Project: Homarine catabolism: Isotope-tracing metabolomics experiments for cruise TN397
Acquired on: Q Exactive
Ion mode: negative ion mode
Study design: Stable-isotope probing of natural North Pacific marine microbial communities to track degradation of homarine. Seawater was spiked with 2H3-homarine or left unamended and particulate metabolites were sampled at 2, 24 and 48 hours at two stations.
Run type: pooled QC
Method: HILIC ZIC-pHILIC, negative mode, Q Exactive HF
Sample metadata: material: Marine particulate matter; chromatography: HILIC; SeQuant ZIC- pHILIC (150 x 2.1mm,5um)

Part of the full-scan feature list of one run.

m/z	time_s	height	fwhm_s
135.030	974	1.0e5	13
98.035	974	1.0e5	9
104.024	974	9.8e4	14
184.062	974	8.9e4	20
133.059	974	8.7e4	16
164.046	974	7.8e4	17
203.093	974	7.3e4	21
174.067	974	7.2e4	30
150.030	974	6.7e4	58
71.013	974	6.5e4	103
151.062	974	6.3e4	18
79.029	974	6.0e4	52
160.062	974	5.8e4	36
126.030	974	5.6e4	34
185.083	974	5.5e4	70
132.019	974	4.9e4	33
141.030	974	4.3e4	7
154.061	974	4.1e4	22
188.954	975	4.6e4	52
94.040	975	4.5e4	50
81.045	976	4.4e5	73
82.029	976	4.1e5	51
200.094	976	6.7e4	18
147.030	976	5.9e4	32
191.093	976	4.7e4	34
150.959	976	4.5e4	11
112.051	976	4.0e4	9
110.035	977	3.2e5	44
124.051	977	2.8e5	91
93.008	977	2.8e5	47
162.067	977	1.7e5	74
187.062	977	1.3e5	13
146.035	977	1.1e5	15
165.077	977	8.3e4	9
161.083	977	7.0e4	17
210.078	977	6.6e4	38
156.056	977	6.4e4	17
169.051	977	6.1e4	13
225.089	977	6.1e4	23
151.050	977	5.7e4	27
142.040	977	5.6e4	32
159.030	977	5.3e4	11
174.078	977	5.0e4	41
205.073	977	4.5e4	10
211.073	977	4.2e4	10
115.029	978	5.8e4	49
237.124	978	5.6e4	16
61.043	978	5.0e4	27
93.020	978	4.9e4	9
97.003	978	4.3e4	18
97.972	979	4.0e4	56
111.055	980	3.4e5	82
110.043	980	9.8e4	18
201.078	980	7.4e4	14
61.027	980	7.2e4	30
204.089	980	4.9e4	11
93.045	980	4.3e4	9
61.001	981	3.7e5	5
180.957	982	3.8e4	16
211.912	984	4.1e4	19
61.005	985	4.3e4	5
122.035	985	3.0e5	7
135.944	985	1.7e5	97
194.930	985	4.7e4	12
146.054	988	5.0e4	7
201.078	988	4.8e4	10
172.007	988	4.7e4	24
142.040	988	4.2e4	10
204.089	988	4.0e4	4
149.962	990	5.2e4	58
61.043	990	4.2e4	15
122.035	992	2.5e5	5
179.057	992	4.9e4	31
144.975	996	4.2e4	19
91.039	997	6.5e4	16
222.930	998	3.8e4	19
95.060	1000	4.3e4	51
214.081	1000	8.1e4	38
183.067	1000	4.5e4	21
122.035	1001	2.7e5	20
137.054	1001	3.8e4	13
80.011	1002	4.3e4	27
126.030	1005	4.7e4	44
215.010	1005	4.4e4	16
214.933	1006	3.7e4	14
150.959	1007	4.4e4	16
176.932	1007	4.3e4	20
151.039	1008	3.7e4	18
213.073	1009	7.6e4	16
98.973	1009	4.6e4	12
272.924	1011	4.7e4	32
211.912	1011	4.6e4	14
116.079	1012	3.7e4	15
88.003	1013	1.7e5	182
114.933	1013	7.4e4	16
212.236	1013	4.9e4	13
107.037	1013	4.7e4	6
136.051	1016	4.6e5	12
116.024	1016	1.5e5	10
172.062	1016	1.4e5	6
